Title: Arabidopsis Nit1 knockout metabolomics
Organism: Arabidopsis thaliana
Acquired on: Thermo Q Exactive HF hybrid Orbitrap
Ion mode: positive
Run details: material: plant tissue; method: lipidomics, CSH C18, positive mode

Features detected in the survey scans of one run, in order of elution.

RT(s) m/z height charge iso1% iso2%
123 678.4718 6.4e5 1 42 -
123 619.4350 2.8e5 1 32 -
124 704.4872 2.5e6 1 40 11
125 530.3484 1.1e6 1 39 -
125 507.2723 1.1e6 1 29 6
125 485.2903 6.6e5 1 34 -
125 502.3170 5.3e5 1 30 -
126 146.0636 4.4e5 - - -
126 226.9515 3.6e5 - - -
127 255.2320 3.7e5 - - -
127 646.4845 3.6e5 1 52 -
127 524.3720 3.2e5 1 24 -
128 695.4141 3.0e5 1 33 -
129 377.2666 2.3e6 1 23 -
129 360.3628 1.0e6 1 24 -
129 372.3112 4.9e5 1 26 -
129 129.1024 3.4e5 - - -
129 355.2847 3.0e5 - - -
130 684.4223 1.2e6 1 39 -
130 706.4040 7.7e5 1 32 -
131 565.4046 2.9e6 1 43 10
131 283.2058 3.0e5 2 41 -
131 181.1224 1.1e6 1 11 -
132 507.2722 6.1e5 1 36 -
133 485.2902 5.0e5 1 34 -
133 720.4819 2.9e5 1 41 -
135 581.3997 8.9e5 1 39 -
135 650.4400 7.8e5 1 31 9
135 526.4320 2.7e5 1 24 -
136 646.4840 5.7e5 1 45 16
136 482.4057 3.9e5 1 28 -
136 369.3845 2.9e5 - - -
137 623.4078 3.3e6 1 40 10
137 801.4768 1.4e6 1 50 18
137 376.3060 4.6e5 1 25 -
137 359.2795 3.8e5 1 29 -
137 796.5216 2.8e5 1 43 -
137 639.3793 2.8e5 1 44 -
137 181.1224 2.2e6 1 11 -
137 438.3794 7.0e5 1 21 -
138 256.2637 1.3e6 1 17 -
138 394.3531 5.5e5 1 32 -
138 427.3033 6.8e5 1 21 -
139 163.1330 1.4e6 - - -
139 350.3269 4.7e5 1 34 -
139 678.4348 4.1e5 1 39 -
139 530.3481 2.7e5 1 40 -
139 814.5238 1.1e6 1 44 13
139 387.2797 7.3e5 1 25 -
139 507.2722 6.1e5 1 28 -
139 410.2628 5.8e5 1 31 -
139 485.2902 3.6e5 1 27 -
139 216.9230 3.0e5 - - -
139 676.4557 2.9e5 1 34 -
139 420.3322 4.8e5 1 22 -
140 702.4717 8.3e5 1 45 10
140 146.0636 4.7e5 - - -
142 214.0994 1.0e6 - - -
142 312.3628 8.9e5 1 24 -
142 259.1476 5.5e5 - - -
143 424.2637 1.7e6 1 30 -
143 799.4613 7.5e5 1 54 -
143 563.2663 5.7e5 1 34 -
143 131.1625 5.4e5 - - -
143 681.3666 4.8e5 1 53 39
143 639.3778 4.3e5 1 36 -
144 283.2058 9.0e5 2 39 -
144 150.3534 4.5e5 - - -
144 214.0707 3.5e5 - - -
144 274.2007 3.1e5 - - -
144 315.2898 3.0e5 - - -
144 181.1224 2.9e6 1 11 -
144 923.6166 5.0e5 2 113 -
144 360.3476 3.3e5 1 17 -
144 639.4053 3.2e5 - - -
144 691.3954 3.0e5 1 36 -
144 150.3573 2.9e5 - - -
145 772.4767 2.2e6 1 42 13
145 599.4102 1.4e6 - - -
145 617.4204 8.6e5 1 54 -
145 794.4589 7.3e5 1 32 -
145 645.4161 2.8e5 1 62 -
145 822.4902 3.0e6 1 45 13
145 796.5218 8.3e5 1 60 19
145 200.1234 3.3e5 - - -
146 743.4346 4.0e5 1 41 -
147 415.3000 2.0e6 1 33 -
147 433.3105 5.3e5 1 32 -
147 353.2666 4.3e5 - - -
147 660.4246 3.8e5 - - -
148 214.0740 5.4e5 - - -
148 214.0324 3.3e5 - - -
148 313.2739 2.9e5 1 12 -
149 284.3314 1.0e6 1 18 -
149 220.9346 3.7e5 - - -
149 226.9515 3.2e5 - - -
149 301.1413 2.6e6 1 17 -
149 680.4871 1.6e6 1 40 12
149 163.1330 1.5e6 - - -
149 430.3896 5.4e5 1 34 -
149 337.3079 2.7e5 - - -
149 216.9230 2.7e5 - - -
150 799.4612 1.4e6 1 45 -
150 794.5057 7.1e5 1 53 -
150 298.3472 2.8e5 - - -
150 282.2795 3.4e5 - - -
150 654.3328 5.6e5 1 45 -
151 354.3371 1.1e6 1 21 -
151 780.4432 6.6e5 1 53 12
151 399.3949 4.5e5 1 19 -
151 376.3189 4.2e5 1 22 -
151 802.4252 3.2e5 1 40 -
151 336.3262 2.8e5 1 30 -
151 163.1330 1.4e6 - - -
152 565.4046 1.1e6 1 43 9
152 848.5059 8.2e5 1 47 11
152 743.4352 5.9e5 1 41 16
152 817.4724 4.9e5 1 42 -
152 146.0635 4.3e5 - - -
153 400.3788 4.7e5 1 32 -
154 415.2369 6.5e5 1 23 -
154 421.2543 6.5e5 1 23 -
154 676.4557 3.0e5 1 36 -
155 745.5150 9.2e5 1 43 14
155 706.5027 3.0e5 1 43 -
155 337.2928 2.9e5 1 15 -
156 313.2739 2.3e6 1 19 -
156 683.5442 2.1e6 1 41 10
156 735.4860 5.1e5 1 35 32
156 239.2369 4.4e5 - - -
156 369.2406 3.5e5 1 32 -
156 802.5232 3.2e5 1 30 -
156 194.1212 3.0e5 - - -
156 660.4217 2.0e6 1 36 9
156 593.2763 1.0e6 1 42 -
156 682.4035 8.4e5 1 33 -
156 140.0683 4.5e5 - - -
156 768.4812 4.0e5 1 41 -
157 679.4189 2.4e6 1 48 11
157 600.4174 2.4e6 - - -
157 674.4637 1.8e6 1 45 -
157 483.2249 5.7e5 - - -
157 794.5058 5.3e5 1 54 -
157 695.3922 3.2e5 - - -
157 1064.0949 3.1e5 - - -
157 799.4610 1.8e6 1 54 -
157 285.2215 1.0e6 1 24 -
158 150.3534 4.2e5 - - -
158 150.3573 2.9e5 - - -
158 806.4586 1.6e6 1 50 12
158 828.4403 6.9e5 1 45 19
159 801.4760 1.3e6 1 51 16
159 796.5204 3.8e5 1 44 -
161 783.4663 2.4e6 - - -
161 778.5111 8.1e5 1 53 16
162 457.3292 3.1e6 1 31 4
162 417.3367 8.8e5 1 29 -
162 435.3472 7.4e5 1 24 -
162 480.4052 5.6e5 1 34 -
162 226.9514 3.7e5 - - -
162 288.9221 2.7e5 - - -
162 419.2774 5.5e5 1 18 -
162 414.3219 3.8e5 - - -
162 220.9345 3.6e5 - - -
162 469.3295 3.6e5 1 24 -
164 520.2832 3.3e5 - - -
165 790.5237 5.5e5 1 49 -
165 623.4076 1.9e6 1 53 11
165 654.4350 1.2e6 1 34 7
165 646.4842 5.1e5 1 55 9
165 676.4172 3.9e5 1 45 -
165 664.4557 3.9e5 1 42 -
166 214.0341 3.0e5 - - -
166 141.0005 3.4e6 - - -
166 308.2952 2.7e5 - - -
167 379.2822 8.8e5 1 29 -
167 566.4081 2.7e5 - - -
168 678.4714 6.1e5 1 45 -
168 520.3692 4.0e5 1 45 -
168 794.5049 3.6e5 1 55 23
168 778.5116 3.2e5 - - -
169 783.4664 7.1e5 1 55 -
169 214.0741 4.5e5 - - -
169 599.4100 3.3e6 - - -
169 792.4408 6.1e5 1 30 -
169 227.2120 3.3e5 - - -
169 581.3991 2.7e5 1 61 -
170 748.4768 3.4e6 1 42 9
170 431.3847 2.8e6 1 27 5
170 408.3089 2.7e6 1 24 3
170 226.1804 2.6e6 1 13 -
170 270.2430 1.4e6 1 19 -
170 770.4589 9.2e5 1 48 11
170 244.1911 4.9e5 - - -
170 208.1700 4.1e5 - - -
170 473.4319 3.7e5 - - -
170 430.3642 3.6e5 - - -
170 209.1541 3.4e5 - - -
171 216.9229 2.7e5 - - -
172 308.2075 4.0e5 - - -
